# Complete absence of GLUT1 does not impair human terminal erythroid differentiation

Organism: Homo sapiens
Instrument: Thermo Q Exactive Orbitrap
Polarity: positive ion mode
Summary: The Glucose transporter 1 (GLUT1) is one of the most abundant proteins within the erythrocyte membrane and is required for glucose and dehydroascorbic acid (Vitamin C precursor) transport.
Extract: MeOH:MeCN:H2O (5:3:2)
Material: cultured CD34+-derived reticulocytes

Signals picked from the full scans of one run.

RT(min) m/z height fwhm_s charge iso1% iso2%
2.03 203.1064 1.7e5 2 - - -
2.03 412.3414 1.2e5 2 - - -
2.03 729.4175 5.7e4 2 - - -
2.03 221.1170 5.0e4 3 - - -
2.03 283.1898 3.3e4 4 - - -
2.03 226.0922 2.7e4 2 - - -
2.03 351.2137 1.9e4 9 - - -
2.03 294.2272 1.5e4 2 - - -
2.03 701.5578 3.3e5 9 1 37 -
2.03 379.2447 3.0e5 4 - - -
2.03 435.2136 2.8e5 2 1 20 -
2.03 442.3155 1.7e5 2 1 28 -
2.03 784.5803 1.6e5 13 1 41 -
2.03 395.2422 1.2e5 2 - - -
2.03 309.1691 1.2e5 2 - - -
2.03 705.5840 1.2e5 12 - - -
2.03 750.5416 1.1e5 19 - - -
2.03 787.6026 1.0e5 13 - - -
2.03 746.6042 9.6e4 13 - - -
2.03 729.5891 9.1e4 10 1 47 -
2.03 246.6054 7.9e4 2 - - -
2.03 219.1747 7.9e4 2 - - -
2.03 811.6671 7.6e4 12 1 57 -
2.03 149.0596 6.9e4 2 - - -
2.03 423.2345 6.6e4 2 - - -
2.03 209.1533 6.6e4 3 - - -
2.03 573.0307 6.5e4 2 - - -
2.03 812.6151 5.2e4 11 1 53 -
2.03 772.6194 3.2e4 12 - - -
2.03 205.1221 3.0e4 2 - - -
2.03 159.0803 3.0e4 2 - - -
2.03 789.6173 2.8e4 12 - - -
2.04 259.1689 3.2e5 2 1 21 -
2.04 380.2556 1.8e5 3 1 19 -
2.04 314.3411 1.1e5 2 - - -
2.04 417.2240 6.3e4 2 - - -
2.04 98.0717 4.6e4 8 - - -
2.04 181.1220 3.7e4 3 - - -
2.04 240.1954 3.5e4 2 - - -
2.04 418.2792 3.1e4 2 - - -
2.04 71.0612 3.1e4 4 - - -
2.04 748.6175 2.7e4 12 1 47 -
2.04 72.0452 2.1e4 3 - - -
2.04 774.5983 1.9e4 11 - - -
2.05 256.2994 2.5e5 2 1 20 -
2.05 247.1301 9.3e4 2 - - -
2.05 85.0767 7.5e4 4 - - -
2.05 265.1793 5.8e4 4 - - -
2.05 281.1742 5.6e4 2 - - -
2.05 317.1718 5.3e4 2 - - -
2.05 87.0923 2.7e4 6 - - -
2.05 342.7790 1.9e4 10 - - -
2.05 783.5712 3.3e5 13 - - -
2.05 355.1485 2.9e5 2 - - -
2.05 140.0817 2.6e5 4 - - -
2.05 255.1223 2.6e5 2 - - -
2.05 356.2424 2.3e5 2 1 24 -
2.05 786.5991 2.2e5 13 - - -
2.05 198.1850 2.0e5 2 - - -
2.05 237.1118 1.8e5 2 - - -
2.05 209.1170 1.5e5 2 - - -
2.05 239.6641 1.3e5 2 2 31 -
2.05 428.3739 1.1e5 2 - - -
2.05 349.1406 1.1e5 2 - - -
2.05 90.9772 1.1e5 2 - - -
2.05 478.3208 9.6e4 2 1 33 -
2.05 546.3522 9.6e4 3 1 31 -
2.05 268.2630 9.2e4 2 - - -
2.05 242.2111 9.1e4 2 - - -
2.05 269.1279 8.9e4 3 - - -
2.05 788.6127 7.9e4 11 - - -
2.05 756.5520 6.6e4 11 1 41 -
2.05 329.0046 6.4e4 2 - - -
2.05 327.0075 6.3e4 2 - - -
2.05 751.5440 5.7e4 13 - - -
2.05 299.1825 5.5e4 5 - - -
2.05 480.2121 4.6e4 2 - - -
2.05 766.5720 4.0e4 11 - - -
2.05 794.5659 3.9e4 17 - - -
2.05 774.6342 3.9e4 10 - - -
2.05 354.3180 3.7e4 14 - - -
2.05 343.2663 3.7e4 14 - - -
2.05 724.5226 3.1e4 13 - - -
2.05 510.3911 2.9e4 7 - - -
2.05 95.0609 2.7e4 6 - - -
2.05 110.0716 2.6e4 3 - - -
2.05 728.5564 2.4e4 25 - - -
2.05 127.1118 2.4e4 2 - - -
2.05 277.2003 2.4e4 4 - - -
2.05 191.1065 1.8e4 6 - - -
2.05 233.1535 1.8e4 3 - - -
2.05 773.6230 1.8e4 9 - - -
2.05 269.2106 1.5e4 4 - - -
2.05 207.1741 1.5e4 3 - - -
2.05 706.5366 1.5e4 6 - - -
2.05 233.1145 1.5e4 4 - - -
2.05 321.2038 1.4e4 2 - - -
2.05 169.1221 1.2e4 4 - - -
2.05 173.0783 1.0e4 3 - - -
2.06 414.3570 2.1e5 2 1 27 -
